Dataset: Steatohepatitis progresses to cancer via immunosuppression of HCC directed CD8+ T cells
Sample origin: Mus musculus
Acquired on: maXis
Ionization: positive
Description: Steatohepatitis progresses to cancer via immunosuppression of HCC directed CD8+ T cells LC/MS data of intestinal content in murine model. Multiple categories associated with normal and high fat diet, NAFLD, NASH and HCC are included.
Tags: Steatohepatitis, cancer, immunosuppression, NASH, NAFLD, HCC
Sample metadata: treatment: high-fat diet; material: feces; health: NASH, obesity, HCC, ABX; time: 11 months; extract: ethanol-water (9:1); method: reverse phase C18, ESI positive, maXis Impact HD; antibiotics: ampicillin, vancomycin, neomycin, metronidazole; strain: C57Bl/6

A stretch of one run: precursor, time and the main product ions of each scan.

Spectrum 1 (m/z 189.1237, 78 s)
picco 84.0434: 4
picco 84.0812: 14
picco 86.0955: 33
picco 87.0994: 5
picco 129.1029: 6
picco 132.1018: 54
picco 143.1174: 100
picco 144.1205: 5
picco 171.1119: 10
picco 189.1249: 78

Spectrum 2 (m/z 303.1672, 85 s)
picco 86.0966: 79
picco 116.0705: 67
picco 172.0757: 62
picco 175.1085: 90
picco 187.0725: 62
picco 187.1465: 70
picco 203.1017: 88
picco 215.1375: 77
picco 286.1422: 82
picco 303.1641: 100

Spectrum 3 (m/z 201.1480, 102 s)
picco 86.0962: 100
picco 87.1010: 4
picco 115.0860: 3
picco 116.0696: 7
picco 130.0972: 4
picco 156.1085: 5
picco 158.0891: 3
picco 175.1192: 27
picco 199.1807: 6
picco 201.1482: 71

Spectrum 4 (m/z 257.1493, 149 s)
picco 86.0968: 81
picco 98.0593: 66
picco 120.0801: 34
picco 126.0553: 36
picco 129.1024: 28
picco 147.1126: 49
picco 158.0945: 28
picco 175.1184: 39
picco 211.1442: 100
picco 212.1499: 29

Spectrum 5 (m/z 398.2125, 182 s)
picco 86.0966: 100
picco 120.0797: 30
picco 129.1042: 11
picco 136.0744: 12
picco 143.1163: 14
picco 187.1456: 28
picco 215.1387: 30
picco 229.1543: 28
picco 396.1581: 21
picco 398.2156: 71

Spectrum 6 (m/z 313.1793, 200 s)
picco 86.0979: 16
picco 120.0785: 22
picco 195.1159: 23
picco 196.1333: 15
picco 219.1181: 33
picco 234.1420: 33
picco 252.1503: 26
picco 280.1411: 16
picco 295.1746: 18
picco 313.1770: 100

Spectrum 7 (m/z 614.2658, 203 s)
picco 104.0528: 39
picco 132.1035: 29
picco 148.0016: 28
picco 223.1062: 41
picco 337.2485: 55
picco 462.2692: 100
picco 480.2784: 36
picco 498.2872: 86
picco 520.2686: 65
picco 536.2525: 39

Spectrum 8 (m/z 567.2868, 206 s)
picco 136.0751: 73
picco 137.0783: 16
picco 235.1190: 35
picco 265.1175: 29
picco 293.1099: 29
picco 306.1551: 13
picco 340.2001: 15
picco 437.2477: 36
picco 462.2714: 17
picco 567.2872: 100

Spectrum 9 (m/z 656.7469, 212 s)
picco 324.1378: 25
picco 333.0914: 11
picco 337.2531: 23
picco 462.2673: 100
picco 463.2704: 28
picco 480.2776: 56
picco 481.2804: 17
picco 498.2876: 46
picco 499.2914: 15
picco 514.2109: 14

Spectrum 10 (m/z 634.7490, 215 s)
picco 324.1352: 27
picco 337.2545: 37
picco 462.2651: 85
picco 463.2719: 31
picco 480.2758: 42
picco 498.2845: 34
picco 514.2139: 17
picco 536.2345: 100
picco 537.2364: 27
picco 538.2323: 17

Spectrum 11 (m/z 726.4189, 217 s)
picco 155.0815: 19
picco 252.1366: 33
picco 337.2267: 30
picco 337.2523: 24
picco 365.2209: 34
picco 462.2658: 54
picco 468.2816: 33
picco 480.2792: 70
picco 481.2818: 20
picco 726.4224: 100

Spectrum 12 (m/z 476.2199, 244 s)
picco 86.0959: 11
picco 117.0368: 7
picco 120.0791: 9
picco 126.0239: 8
picco 130.0509: 7
picco 164.0390: 6
picco 201.1212: 6
picco 213.1239: 100
picco 267.1737: 11
picco 391.2299: 7

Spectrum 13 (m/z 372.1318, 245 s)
picco 86.0962: 16
picco 87.0248: 19
picco 160.0432: 100
picco 160.1345: 23
picco 177.0984: 14
picco 213.1623: 13
picco 217.1306: 14
picco 259.0714: 19
picco 334.0933: 13
picco 350.1344: 38

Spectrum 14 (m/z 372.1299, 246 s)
picco 86.0978: 55
picco 120.0825: 26
picco 160.0429: 100
picco 162.0231: 25
picco 213.1636: 26
picco 217.0973: 31
picco 255.1136: 23
picco 324.1350: 26
picco 333.0912: 48
picco 370.2584: 26

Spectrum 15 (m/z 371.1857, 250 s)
picco 86.0957: 100
picco 141.0695: 75
picco 145.1029: 89
picco 160.0412: 89
picco 160.1333: 69
picco 213.1618: 96
picco 305.7964: 61
picco 353.1674: 75
picco 369.1651: 67
picco 369.2287: 88

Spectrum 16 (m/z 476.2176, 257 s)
picco 86.0959: 8
picco 117.0372: 10
picco 126.0222: 14
picco 164.0378: 11
picco 213.1235: 100
picco 214.1301: 12
picco 267.1736: 12
picco 313.1811: 8
picco 458.1990: 8
picco 462.2692: 9

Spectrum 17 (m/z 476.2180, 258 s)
picco 86.0974: 17
picco 116.0706: 17
picco 117.0364: 12
picco 164.0382: 14
picco 213.1244: 100
picco 214.0881: 12
picco 214.1265: 22
picco 267.1746: 20
picco 462.2715: 16
picco 474.3474: 11

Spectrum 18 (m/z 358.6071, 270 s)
picco 105.0331: 22
picco 106.0649: 22
picco 114.0369: 20
picco 128.0532: 10
picco 146.0642: 6
picco 160.0426: 100
picco 174.0573: 6
picco 175.0862: 6
picco 333.0844: 7
picco 356.1881: 6

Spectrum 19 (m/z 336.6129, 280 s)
picco 105.0316: 38
picco 106.0658: 19
picco 114.0373: 22
picco 160.0417: 100
picco 161.0449: 25
picco 174.0582: 28
picco 293.1355: 18
picco 299.2380: 20
picco 317.2493: 20
picco 324.1377: 34

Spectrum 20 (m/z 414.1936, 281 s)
picco 81.0705: 11
picco 86.0955: 7
picco 162.0209: 27
picco 177.0922: 55
picco 178.0949: 9
picco 180.0309: 21
picco 195.1014: 100
picco 196.1065: 9
picco 251.1664: 8
picco 299.1412: 6

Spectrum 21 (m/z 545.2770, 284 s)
picco 120.0819: 11
picco 169.1049: 5
picco 411.2915: 9
picco 429.2991: 100
picco 430.3007: 24
picco 431.3079: 9
picco 542.2987: 7
picco 543.2898: 7
picco 543.3339: 10
picco 545.2787: 8

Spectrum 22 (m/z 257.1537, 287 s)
picco 81.0723: 59
picco 88.0389: 60
picco 95.0865: 91
picco 119.0842: 54
picco 135.0816: 57
picco 145.0611: 51
picco 169.1144: 89
picco 197.1487: 59
picco 234.0594: 65
picco 257.1558: 100

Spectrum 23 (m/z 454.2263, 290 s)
picco 317.2003: 12
picco 344.2195: 28
picco 390.2253: 62
picco 391.2279: 21
picco 399.2208: 12
picco 435.2375: 12
picco 439.2705: 12
picco 452.2374: 16
picco 452.3205: 15
picco 454.2273: 100

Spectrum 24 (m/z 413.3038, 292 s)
picco 119.0849: 31
picco 173.1362: 41
picco 177.0886: 23
picco 195.0994: 61
picco 199.1468: 23
picco 235.1697: 47
picco 251.1690: 32
picco 375.2089: 27
picco 399.3223: 28
picco 413.3082: 100

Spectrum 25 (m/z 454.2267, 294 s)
picco 179.1092: 28
picco 243.0827: 20
picco 289.1830: 22
picco 346.2395: 23
picco 351.1839: 42
picco 390.2275: 98
picco 433.1537: 29
picco 438.2101: 19
picco 451.1726: 27
picco 454.2245: 100

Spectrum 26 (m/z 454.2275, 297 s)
picco 160.0414: 28
picco 287.1174: 28
picco 351.1817: 75
picco 369.1902: 46
picco 390.2267: 100
picco 433.1592: 88
picco 434.1575: 27
picco 436.2084: 29
picco 451.1673: 32
picco 454.2234: 75

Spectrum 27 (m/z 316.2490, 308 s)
picco 85.0285: 51
picco 212.1465: 12
picco 253.1942: 18
picco 257.1710: 27
picco 258.1826: 20
picco 273.1851: 14
picco 299.1362: 20
picco 299.1969: 34
picco 314.2332: 20
picco 316.2514: 100

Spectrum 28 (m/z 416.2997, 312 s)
picco 85.0271: 17
picco 109.1008: 16
picco 122.0289: 20
picco 160.0519: 20
picco 209.1889: 12
picco 261.1851: 14
picco 379.2525: 13
picco 414.2306: 14
picco 414.3016: 15
picco 416.2971: 100

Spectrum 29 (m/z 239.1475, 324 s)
picco 119.0047: 8
picco 126.0033: 8
picco 127.0182: 17
picco 151.0097: 7
picco 161.0959: 9
picco 197.0662: 8
picco 224.1143: 9
picco 230.1875: 9
picco 233.7843: 9
picco 239.1487: 100

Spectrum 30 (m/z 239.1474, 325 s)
picco 83.0877: 7
picco 113.9871: 8
picco 126.0195: 16
picco 127.0189: 13
picco 163.1117: 7
picco 167.0871: 11
picco 179.0947: 8
picco 203.1015: 7
picco 210.9038: 9
picco 239.1510: 100

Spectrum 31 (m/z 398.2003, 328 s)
picco 131.0871: 3
picco 133.1019: 3
picco 167.1061: 2
picco 217.1600: 56
picco 218.1621: 10
picco 235.1221: 3
picco 235.1696: 100
picco 236.1727: 17
picco 277.2148: 2
picco 382.2268: 2

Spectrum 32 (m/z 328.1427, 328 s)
picco 209.1055: 7
picco 223.1230: 8
picco 229.1090: 9
picco 238.1120: 18
picco 268.1208: 50
picco 298.1338: 60
picco 299.1374: 15
picco 304.1221: 7
picco 326.1712: 9
picco 328.1426: 100

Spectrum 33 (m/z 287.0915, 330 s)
picco 147.0461: 41
picco 149.0417: 7
picco 153.0180: 20
picco 161.0622: 17
picco 167.0339: 39
picco 168.0389: 9
picco 235.1689: 6
picco 245.1032: 7
picco 275.1302: 6
picco 287.0929: 100

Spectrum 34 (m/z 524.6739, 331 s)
picco 106.0642: 22
picco 114.0373: 14
picco 160.0428: 100
picco 162.0409: 10
picco 213.0685: 9
picco 259.0705: 16
picco 333.0907: 24
picco 334.0908: 10
picco 506.3321: 8
picco 524.6742: 49

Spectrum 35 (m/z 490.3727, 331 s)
picco 85.0289: 7
picco 86.0964: 9
picco 119.0831: 8
picco 133.1000: 14
picco 177.0923: 7
picco 187.1503: 9
picco 247.1979: 7
picco 473.2824: 7
picco 488.2567: 11
picco 490.3748: 100

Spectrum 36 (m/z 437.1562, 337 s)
picco 114.0357: 14
picco 135.1154: 11
picco 160.0429: 100
picco 161.0448: 10
picco 259.0686: 14
picco 333.0900: 29
picco 382.1849: 10
picco 418.2237: 12
picco 435.2372: 17
picco 437.1525: 30

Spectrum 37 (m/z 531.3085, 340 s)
picco 145.1029: 11
picco 197.0809: 28
picco 395.2973: 18
picco 397.3080: 33
picco 413.3066: 44
picco 414.3107: 17
picco 415.3207: 38
picco 528.3695: 14
picco 529.2869: 13
picco 531.3109: 100

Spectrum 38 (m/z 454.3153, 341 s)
picco 95.0877: 8
picco 119.0854: 6
picco 137.1389: 5
picco 173.1322: 6
picco 177.1220: 5
picco 263.1964: 8
picco 436.2072: 6
picco 441.2299: 6
picco 452.2649: 6
picco 454.3156: 100

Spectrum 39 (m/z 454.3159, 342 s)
picco 85.0273: 17
picco 104.0536: 9
picco 147.1142: 18
picco 184.0740: 10
picco 203.1262: 9
picco 219.1398: 13
picco 221.1013: 8
picco 263.0939: 9
picco 452.2268: 13
picco 454.3159: 100

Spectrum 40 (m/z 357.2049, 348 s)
picco 83.0849: 13
picco 130.0496: 13
picco 135.1170: 19
picco 201.1177: 9
picco 267.1411: 11
picco 331.1109: 9
picco 340.2001: 10
picco 355.1833: 13
picco 355.2714: 22
picco 357.2042: 100

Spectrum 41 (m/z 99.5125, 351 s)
picco 77.9958: 19
picco 87.0042: 62
picco 88.0051: 60
picco 92.9487: 14
picco 96.0101: 100
picco 97.0106: 18

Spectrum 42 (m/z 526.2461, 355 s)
picco 126.0209: 5
picco 197.0812: 100
picco 235.0972: 10
picco 237.1108: 7
picco 245.1211: 6
picco 276.1263: 6
picco 401.2402: 6
picco 506.3290: 8
picco 523.3154: 8
picco 526.2463: 37

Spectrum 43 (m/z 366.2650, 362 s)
picco 85.0263: 87
picco 86.0941: 77
picco 119.0782: 51
picco 123.1144: 100
picco 131.0875: 56
picco 159.1124: 51
picco 179.1075: 51
picco 273.0107: 58
picco 278.0890: 56
picco 305.1557: 97

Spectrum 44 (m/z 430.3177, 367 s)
picco 85.0297: 24
picco 86.0959: 19
picco 123.1181: 14
picco 177.1271: 8
picco 199.1798: 17
picco 224.2081: 8
picco 269.2129: 12
picco 291.0892: 9
picco 325.2000: 9
picco 430.3150: 100

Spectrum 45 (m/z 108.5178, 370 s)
picco 87.0052: 100
picco 96.0104: 40
picco 104.9962: 27

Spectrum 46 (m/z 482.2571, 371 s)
picco 133.1028: 14
picco 161.0973: 13
picco 162.0234: 42
picco 175.1142: 12
picco 279.2332: 15
picco 418.2662: 12
picco 464.2861: 25
picco 480.2409: 100
picco 480.3316: 30
picco 482.2499: 31

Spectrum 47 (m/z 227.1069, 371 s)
picco 86.0975: 9
picco 117.0682: 7
picco 117.9788: 12
picco 143.0827: 8
picco 149.0652: 9
picco 155.0879: 7
picco 157.0749: 8
picco 179.9817: 9
picco 212.0853: 9
picco 227.1065: 100

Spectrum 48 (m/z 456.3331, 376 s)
picco 85.0272: 10
picco 122.0268: 10
picco 147.1157: 10
picco 164.0382: 15
picco 277.2165: 11
picco 313.1247: 10
picco 419.2437: 10
picco 440.2532: 10
picco 454.3154: 17
picco 456.3286: 100

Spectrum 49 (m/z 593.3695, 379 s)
picco 126.0254: 19
picco 141.0212: 20
picco 171.1190: 22
picco 257.1926: 30
picco 381.3077: 22
picco 399.3283: 46
picco 417.3328: 100
picco 418.3458: 24
picco 462.2719: 35
picco 575.3616: 21

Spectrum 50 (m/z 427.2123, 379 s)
picco 81.0696: 36
picco 121.1014: 27
picco 223.1339: 25
picco 279.2328: 26
picco 329.2398: 21
picco 347.2574: 43
picco 381.2256: 22
picco 398.2352: 21
picco 425.2690: 23
picco 427.2089: 100

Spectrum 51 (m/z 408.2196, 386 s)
picco 81.0696: 18
picco 129.0693: 19
picco 135.1190: 27
picco 151.0191: 26
picco 177.1691: 20
picco 189.1697: 19
picco 191.1774: 23
picco 303.1751: 26
picco 390.2085: 25
picco 408.2205: 100

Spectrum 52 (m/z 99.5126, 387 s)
picco 87.0022: 100
picco 96.0082: 68
picco 97.0101: 58

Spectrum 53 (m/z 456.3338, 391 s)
picco 85.0257: 23
picco 122.0277: 13
picco 133.1005: 15
picco 134.1018: 11
picco 144.0968: 14
picco 145.1030: 11
picco 159.0964: 13
picco 295.2247: 16
picco 353.2760: 12
picco 456.3354: 100

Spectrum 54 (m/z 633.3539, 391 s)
picco 120.0813: 9
picco 126.0224: 7
picco 160.1246: 7
picco 199.1491: 6
picco 235.1371: 7
picco 330.1722: 12
picco 459.3128: 8
picco 459.3365: 8
picco 631.3657: 7
picco 633.3590: 100

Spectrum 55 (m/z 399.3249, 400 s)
picco 81.0704: 19
picco 86.0946: 15
picco 136.0416: 13
picco 147.1181: 13
picco 161.1313: 14
picco 187.1474: 17
picco 227.1419: 14
picco 289.1550: 16
picco 397.3037: 20
picco 399.3268: 100

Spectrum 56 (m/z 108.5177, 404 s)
picco 86.0057: 26
picco 87.0045: 66
picco 88.0034: 34
picco 93.0197: 20
picco 96.0111: 100
picco 97.0085: 30
picco 105.0140: 29

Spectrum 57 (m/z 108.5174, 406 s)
picco 83.9925: 74
picco 98.8973: 66
picco 99.1018: 100

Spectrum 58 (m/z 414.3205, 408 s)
picco 95.0869: 5
picco 119.0840: 36
picco 123.1199: 5
picco 135.0816: 17
picco 147.0807: 6
picco 191.1835: 6
picco 211.2048: 8
picco 395.2975: 6
picco 412.3074: 17
picco 414.3197: 100

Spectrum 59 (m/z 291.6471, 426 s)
picco 118.9193: 55
picco 121.0627: 37
picco 125.0016: 48
picco 145.9897: 37
picco 151.1088: 41
picco 184.0747: 92
picco 198.9678: 48
picco 240.1012: 100
picco 244.0808: 42
picco 290.1377: 44

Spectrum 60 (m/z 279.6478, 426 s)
picco 142.9844: 52
picco 148.9579: 49
picco 149.0261: 58
picco 151.0313: 54
picco 154.9392: 67
picco 175.1134: 54
picco 184.0719: 51
picco 240.0301: 49
picco 252.2718: 100
picco 264.8747: 46

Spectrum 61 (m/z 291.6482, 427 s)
picco 86.0994: 25
picco 88.0376: 27
picco 125.0008: 26
picco 151.1143: 47
picco 159.1085: 26
picco 181.0237: 41
picco 184.0797: 81
picco 205.0344: 24
picco 221.0557: 33
picco 240.0998: 100

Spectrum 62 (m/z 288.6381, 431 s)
picco 104.1048: 32
picco 136.9301: 20
picco 138.1343: 22
picco 184.0721: 100
picco 199.9430: 24
picco 201.9324: 28
picco 228.9769: 20
picco 240.1006: 96
picco 256.0079: 29
picco 274.0134: 29

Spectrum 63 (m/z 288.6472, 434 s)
picco 104.1098: 31
picco 140.9866: 34
picco 159.0061: 36
picco 184.0751: 100
picco 188.2277: 22
picco 199.9354: 23
picco 214.9626: 29
picco 240.0992: 72
picco 280.1629: 26
picco 287.1325: 27

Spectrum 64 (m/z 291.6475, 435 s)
picco 86.0969: 65
picco 104.1092: 100
picco 125.0009: 77
picco 154.9398: 49
picco 184.0745: 91
picco 209.0675: 59
picco 228.9808: 59
picco 240.0989: 90
picco 258.0796: 57
picco 283.1475: 54

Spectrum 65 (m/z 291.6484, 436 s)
picco 104.1076: 88
picco 136.9350: 100
picco 137.1352: 85
picco 169.0140: 92
picco 207.1089: 69
picco 226.0174: 73
picco 228.1036: 62
picco 241.0985: 90
picco 264.1278: 77
picco 282.1238: 62

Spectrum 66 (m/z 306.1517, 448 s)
picco 212.2360: 49
picco 216.1154: 42
picco 216.9798: 39
picco 245.1200: 80
picco 258.0263: 37
picco 277.1620: 67
picco 287.1370: 88
picco 295.1432: 48
picco 296.1262: 39
picco 304.2985: 100

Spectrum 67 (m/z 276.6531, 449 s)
picco 81.0625: 83
picco 104.1088: 67
picco 125.0031: 65
picco 137.1369: 79
picco 167.0435: 79
picco 213.9536: 100
picco 219.0689: 75
picco 240.1087: 96
picco 261.2261: 94
picco 269.9799: 100

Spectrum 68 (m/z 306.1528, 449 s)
picco 136.9318: 47
picco 180.9573: 33
picco 192.9569: 32
picco 224.1161: 31
picco 230.1375: 35
picco 239.2334: 30
picco 276.0103: 36
picco 277.1528: 78
picco 296.1429: 47
picco 304.3008: 100

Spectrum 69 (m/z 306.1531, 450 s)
picco 184.0714: 64
picco 195.1146: 25
picco 216.1159: 34
picco 228.9772: 27
picco 239.2379: 24
picco 245.1174: 41
picco 277.1534: 50
picco 286.1613: 31
picco 297.1685: 42
picco 304.2976: 100

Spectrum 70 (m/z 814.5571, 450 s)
picco 104.1068: 8
picco 146.9825: 3
picco 184.0773: 2
picco 313.2744: 5
picco 459.2480: 36
picco 460.2502: 8
picco 496.3446: 2
picco 518.3210: 100
picco 519.3243: 25
picco 520.3292: 5

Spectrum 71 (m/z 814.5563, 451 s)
picco 86.0961: 2
picco 104.1060: 9
picco 146.9829: 2
picco 313.2751: 5
picco 459.2477: 33
picco 460.2500: 7
picco 496.3404: 3
picco 518.3218: 100
picco 519.3240: 25
picco 520.3265: 6

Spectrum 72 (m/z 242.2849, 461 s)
picco 85.1022: 16
picco 114.0675: 5
picco 128.9673: 4
picco 133.1001: 5
picco 139.9897: 6
picco 168.9863: 5
picco 192.1358: 5
picco 192.1889: 4
picco 227.8851: 5
picco 242.2875: 100

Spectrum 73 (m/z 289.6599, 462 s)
picco 86.0944: 27
picco 97.1029: 32
picco 163.1473: 23
picco 173.9230: 25
picco 184.0728: 31
picco 196.9370: 23
picco 240.1010: 100
picco 244.9525: 23
picco 271.9886: 31
picco 280.7115: 28

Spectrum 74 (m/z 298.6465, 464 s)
picco 122.1051: 49
picco 151.1088: 58
picco 151.1453: 51
picco 161.1320: 55
picco 249.1028: 54
picco 279.1910: 55
picco 281.2586: 58
picco 282.2854: 100
picco 284.2939: 69
picco 290.1659: 72

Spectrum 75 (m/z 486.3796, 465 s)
picco 85.0275: 10
picco 155.0105: 12
picco 184.0739: 4
picco 313.2745: 100
picco 314.2758: 23
picco 353.2603: 4
picco 449.2675: 5
picco 483.3703: 7
picco 484.3716: 7
picco 486.3776: 60

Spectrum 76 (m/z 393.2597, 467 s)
picco 175.1506: 14
picco 183.0426: 16
picco 204.0162: 16
picco 219.1628: 13
picco 273.2617: 13
picco 386.9226: 21
picco 391.2096: 22
picco 391.2479: 24
picco 391.2831: 15
picco 393.2562: 100

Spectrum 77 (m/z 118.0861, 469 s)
picco 94.9434: 6
picco 106.5183: 10
picco 118.0879: 100

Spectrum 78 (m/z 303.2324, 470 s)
picco 81.0681: 12
picco 91.0566: 11
picco 119.0864: 20
picco 131.0854: 16
picco 133.1069: 12
picco 145.1014: 18
picco 184.0733: 15
picco 290.1317: 11
picco 291.1756: 10
picco 303.2303: 100

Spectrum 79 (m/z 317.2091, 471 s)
picco 141.1000: 10
picco 153.9329: 14
picco 177.8777: 11
picco 259.8745: 9
picco 284.1712: 11
picco 288.1672: 9
picco 290.6810: 9
picco 294.1438: 10
picco 315.1952: 9
picco 317.2075: 100

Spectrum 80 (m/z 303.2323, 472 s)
picco 91.0537: 23
picco 93.0712: 14
picco 105.0694: 18
picco 119.0877: 11
picco 131.0892: 26
picco 133.1038: 12
picco 143.0870: 19
picco 219.1298: 16
picco 290.1653: 22
picco 303.2337: 100

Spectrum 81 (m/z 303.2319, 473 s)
picco 81.0694: 22
picco 91.0537: 33
picco 93.0695: 18
picco 107.0837: 27
picco 131.0858: 28
picco 133.0991: 31
picco 161.0961: 21
picco 188.9229: 20
picco 281.1653: 19
picco 303.2348: 100

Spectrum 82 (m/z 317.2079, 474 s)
picco 129.1080: 9
picco 143.1055: 11
picco 198.0229: 10
picco 208.8771: 10
picco 233.9189: 9
picco 256.0081: 9
picco 272.1755: 9
picco 295.2346: 11
picco 315.2763: 10
picco 317.2089: 100

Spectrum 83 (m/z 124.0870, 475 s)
picco 84.9543: 7
picco 106.9956: 14
picco 118.9735: 11
picco 122.0286: 12
picco 124.0854: 100

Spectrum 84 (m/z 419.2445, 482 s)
picco 97.0996: 16
picco 123.1155: 15
picco 183.0413: 26
picco 197.0798: 100
picco 219.1025: 16
picco 223.1689: 16
picco 399.3236: 56
picco 401.2071: 13
picco 402.2357: 14
picco 417.2604: 29

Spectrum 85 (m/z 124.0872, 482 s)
picco 79.0566: 8
picco 115.9641: 9
picco 124.0867: 100

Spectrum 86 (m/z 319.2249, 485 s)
picco 105.0700: 12
picco 118.9182: 8
picco 176.0680: 8
picco 226.2558: 8
picco 240.2343: 7
picco 286.1357: 7
picco 303.8838: 9
picco 317.1693: 14
picco 317.2068: 50
picco 319.2223: 100

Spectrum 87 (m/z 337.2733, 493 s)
picco 119.0880: 10
picco 121.1058: 13
picco 134.0565: 10
picco 172.0033: 11
picco 178.0966: 11
picco 178.1286: 17
picco 192.1457: 12
picco 193.1580: 10
picco 196.8884: 10
picco 337.2707: 100

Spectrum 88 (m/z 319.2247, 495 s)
picco 119.0872: 7
picco 128.1138: 8
picco 165.0912: 11
picco 171.1029: 7
picco 183.1237: 9
picco 226.0639: 7
picco 256.1512: 10
picco 296.6917: 9
picco 317.2087: 14
picco 319.2218: 100

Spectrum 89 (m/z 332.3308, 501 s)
picco 91.0522: 6
picco 179.0369: 5
picco 210.9321: 5
picco 240.1004: 13
picco 240.2661: 20
picco 307.1658: 7
picco 308.6629: 27
picco 313.3069: 5
picco 330.3356: 11
picco 332.3334: 100

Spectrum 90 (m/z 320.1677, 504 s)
picco 135.1266: 46
picco 159.0548: 54
picco 184.0751: 46
picco 243.0182: 37
picco 255.9476: 45
picco 286.0293: 53
picco 302.1672: 43
picco 308.2622: 43
picco 309.1581: 62
picco 318.2101: 100

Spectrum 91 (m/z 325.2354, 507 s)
picco 81.0712: 10
picco 112.0294: 10
picco 123.1219: 11
picco 149.0990: 10
picco 158.0387: 10
picco 221.0644: 10
picco 283.2510: 10
picco 285.2209: 10
picco 307.2609: 11
picco 325.2345: 100

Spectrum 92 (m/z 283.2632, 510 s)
picco 97.1013: 100
picco 101.0597: 48
picco 149.1314: 55
picco 167.1793: 69
picco 175.1591: 55
picco 199.1778: 53
picco 221.2250: 53
picco 236.0446: 45
picco 247.2543: 53
picco 265.2524: 74

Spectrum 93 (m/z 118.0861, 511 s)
picco 117.9647: 12
picco 118.0640: 11
picco 118.0853: 100

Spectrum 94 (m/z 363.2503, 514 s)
picco 143.0918: 7
picco 149.1042: 7
picco 186.1155: 7
picco 196.1135: 7
picco 287.2478: 7
picco 297.2010: 8
picco 338.2630: 8
picco 361.1812: 13
picco 361.2404: 10
picco 363.2531: 100

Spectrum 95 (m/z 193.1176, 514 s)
picco 95.0881: 100
picco 107.0752: 63
picco 116.9547: 87
picco 125.1032: 74
picco 130.9989: 47
picco 135.0456: 74
picco 149.0110: 63
picco 178.0460: 95

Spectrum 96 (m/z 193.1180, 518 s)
picco 117.9643: 40
picco 121.0978: 50
picco 126.9758: 48
picco 130.9985: 98
picco 135.0447: 100
picco 153.0079: 23
picco 164.0724: 44
picco 166.9836: 38
picco 167.0182: 37
picco 182.9840: 50

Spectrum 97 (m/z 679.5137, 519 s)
picco 348.7444: 7
picco 351.2107: 6
picco 351.2507: 100
picco 352.2565: 17
picco 512.3768: 15
picco 512.8708: 7
picco 676.3781: 5
picco 677.3866: 8
picco 677.4241: 7
picco 677.5271: 5

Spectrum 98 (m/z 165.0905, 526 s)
picco 91.0525: 3
picco 120.0805: 4
picco 123.0883: 6
picco 125.9849: 9
picco 134.9745: 4
picco 137.0976: 12
picco 138.1008: 5
picco 165.0903: 100

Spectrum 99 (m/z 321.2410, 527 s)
picco 85.9836: 5
picco 155.0093: 6
picco 189.0719: 5
picco 201.1582: 5
picco 231.1412: 6
picco 305.2498: 6
picco 307.1096: 5
picco 319.0652: 11
picco 319.2253: 33
picco 321.2398: 100

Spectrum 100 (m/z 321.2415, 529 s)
picco 241.0984: 6
picco 248.1185: 8
picco 255.0554: 7
picco 261.7328: 11
picco 277.2489: 8
picco 288.1699: 8
picco 303.2371: 7
picco 303.3078: 7
picco 319.2208: 20
picco 321.2389: 100
